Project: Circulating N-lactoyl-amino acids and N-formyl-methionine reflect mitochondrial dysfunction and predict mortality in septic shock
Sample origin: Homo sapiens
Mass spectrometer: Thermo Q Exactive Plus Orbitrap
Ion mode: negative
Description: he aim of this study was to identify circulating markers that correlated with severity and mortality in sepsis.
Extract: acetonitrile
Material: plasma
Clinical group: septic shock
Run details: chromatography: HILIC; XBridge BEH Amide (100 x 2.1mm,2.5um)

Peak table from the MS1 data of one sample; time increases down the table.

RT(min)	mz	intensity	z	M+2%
1.45	283.155	7.1e5	-	-
1.45	579.225	3.7e5	-	-
1.45	419.208	2.6e5	-	-
1.45	431.317	2.4e5	-	-
1.45	573.453	2.1e5	-	-
1.45	575.468	2.0e5	-	-
1.45	535.236	1.8e5	-	-
1.45	257.212	1.7e5	-	-
1.47	448.168	6.4e5	-	-
1.47	291.197	5.3e5	-	-
1.47	441.265	4.5e5	1	-
1.47	593.479	4.2e5	-	-
1.47	136.040	3.7e5	-	-
1.47	707.138	2.5e5	-	-
1.47	310.239	2.4e5	-	-
1.47	450.165	2.3e5	-	-
1.47	338.270	2.3e5	-	-
1.47	473.364	2.0e5	-	-
1.47	329.176	1.9e5	-	-
1.47	225.150	1.9e5	-	-
1.47	283.228	1.9e5	-	-
1.47	219.139	1.8e5	-	-
1.47	285.244	1.8e5	-	-
1.47	493.390	1.1e5	-	-
1.49	209.118	9.3e5	-	-
1.49	396.251	7.2e5	-	-
1.49	370.235	7.0e5	-	-
1.49	398.266	6.8e5	-	-
1.49	265.181	5.8e5	1	-
1.49	149.097	5.7e5	-	-
1.49	866.592	5.5e5	1	-
1.49	868.607	5.4e5	1	22
1.49	260.024	5.2e5	-	-
1.49	489.115	5.1e5	-	-
1.49	852.614	5.1e5	1	-
1.49	149.134	4.5e5	-	-
1.49	394.235	3.9e5	-	-
1.49	175.113	3.5e5	-	-
1.49	824.582	2.6e5	1	-
1.49	301.184	2.2e5	-	-
